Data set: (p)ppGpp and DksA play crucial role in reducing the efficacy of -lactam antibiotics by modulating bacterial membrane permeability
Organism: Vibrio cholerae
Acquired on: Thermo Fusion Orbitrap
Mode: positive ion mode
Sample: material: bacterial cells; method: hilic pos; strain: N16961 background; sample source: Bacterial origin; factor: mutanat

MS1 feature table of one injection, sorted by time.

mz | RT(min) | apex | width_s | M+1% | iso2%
178.123 | 21.49 | 3.9e4 | 51 | 14 | -
342.683 | 21.49 | 6.3e3 | 34 | - | -
538.594 | 21.49 | 5.5e3 | 12 | - | -
407.692 | 21.52 | 5.6e3 | 27 | - | -
429.240 | 21.52 | 5.5e3 | 53 | - | -
310.311 | 21.52 | 5.3e3 | 11 | - | -
133.086 | 21.52 | 5.3e3 | 62 | - | -
502.244 | 21.55 | 6.8e3 | 76 | - | -
943.290 | 21.55 | 6.8e3 | 16 | - | -
240.866 | 21.55 | 6.1e3 | 94 | - | -
367.705 | 21.55 | 5.7e3 | 28 | - | -
434.313 | 21.58 | 2.7e4 | 7 | - | -
403.111 | 21.58 | 5.9e3 | 80 | - | -
221.138 | 21.58 | 5.5e3 | 105 | - | -
614.451 | 21.61 | 5.8e3 | 14 | - | -
453.168 | 21.63 | 2.5e4 | 20 | 34 | -
674.406 | 21.63 | 5.9e3 | 51 | - | -
583.510 | 21.63 | 5.6e3 | 50 | - | -
721.393 | 21.66 | 6.3e3 | 101 | - | -
706.354 | 21.66 | 6.3e3 | 46 | - | -
101.107 | 21.69 | 8.1e3 | 66 | - | -
390.729 | 21.69 | 6.4e3 | 73 | - | -
627.492 | 21.69 | 5.9e3 | 37 | - | -
329.173 | 21.69 | 5.4e3 | 25 | - | -
703.422 | 21.72 | 6.3e3 | 80 | - | -
185.148 | 21.72 | 5.9e3 | 74 | - | -
143.118 | 21.75 | 6.8e4 | 112 | 10 | -
220.941 | 21.75 | 5.5e3 | 9 | - | -
139.070 | 21.81 | 5.4e3 | 25 | - | -
329.765 | 21.84 | 6.4e3 | 66 | - | -
964.220 | 21.84 | 5.9e3 | 16 | - | -
184.144 | 21.87 | 4.3e4 | 135 | - | -
913.339 | 21.87 | 6.5e3 | 18 | - | -
324.741 | 21.87 | 5.8e3 | 18 | - | -
178.134 | 21.93 | 1.1e4 | 34 | - | -
663.435 | 21.93 | 6.7e3 | 62 | - | -
474.268 | 21.96 | 8.1e3 | 48 | - | -
89.060 | 21.96 | 6.3e3 | 28 | - | -
614.484 | 21.99 | 5.1e3 | 23 | - | -
886.494 | 22.02 | 5.6e3 | 14 | - | -
525.281 | 22.05 | 5.2e3 | 53 | - | -
966.217 | 22.08 | 6.4e3 | 32 | - | -
994.099 | 22.08 | 5.5e3 | 28 | - | -
191.104 | 22.08 | 5.2e3 | 21 | - | -
827.625 | 22.08 | 5.1e3 | 9 | - | -
627.492 | 22.11 | 6.1e3 | 11 | - | -
329.765 | 22.11 | 5.5e3 | 53 | - | -
425.663 | 22.11 | 5.3e3 | 46 | - | -
263.249 | 22.14 | 5.3e3 | 51 | - | -
128.143 | 22.20 | 2.0e4 | 25 | - | -
414.215 | 22.26 | 9.1e3 | 20 | - | -
473.265 | 22.29 | 3.4e4 | 11 | - | -
220.941 | 22.29 | 5.1e3 | 32 | - | -
968.215 | 22.31 | 5.6e3 | 25 | - | -
614.450 | 22.31 | 5.2e3 | 43 | - | -
330.949 | 22.31 | 5.1e3 | 35 | - | -
136.105 | 22.40 | 6.8e3 | 27 | - | -
304.300 | 22.43 | 6.6e3 | 23 | - | -
988.107 | 22.43 | 6.1e3 | 41 | - | -
886.493 | 22.43 | 5.6e3 | 20 | - | -
115.087 | 22.43 | 5.3e3 | 32 | - | -
113.060 | 22.46 | 5.1e3 | 16 | - | -
957.196 | 22.46 | 5.1e3 | 16 | - | -
438.379 | 22.49 | 6.0e3 | 43 | - | -
966.217 | 22.49 | 5.6e3 | 18 | - | -
955.198 | 22.49 | 5.6e3 | 35 | - | -
888.415 | 22.49 | 5.2e3 | 44 | - | -
834.649 | 22.49 | 5.1e3 | 18 | - | -
218.154 | 22.52 | 5.1e3 | 18 | - | -
235.190 | 22.55 | 6.4e3 | 59 | - | -
306.300 | 22.55 | 5.4e3 | 32 | - | -
972.133 | 22.58 | 6.0e3 | 25 | - | -
139.070 | 22.58 | 5.1e3 | 9 | - | -
434.313 | 22.61 | 1.9e4 | 18 | - | -
414.215 | 22.61 | 1.8e4 | 9 | - | -
473.265 | 22.64 | 2.9e4 | 14 | - | -
915.337 | 22.64 | 5.3e3 | 16 | - | -
343.225 | 22.64 | 5.1e3 | 27 | - | -
73.076 | 22.67 | 6.3e3 | 66 | - | -
512.564 | 22.67 | 5.7e3 | 21 | - | -
302.905 | 22.67 | 5.1e3 | 7 | - | -
813.720 | 22.70 | 5.0e3 | 32 | - | -
189.890 | 22.73 | 5.2e3 | 11 | - | -
870.519 | 22.79 | 5.3e3 | 43 | - | -
770.304 | 22.82 | 5.3e3 | 16 | - | -
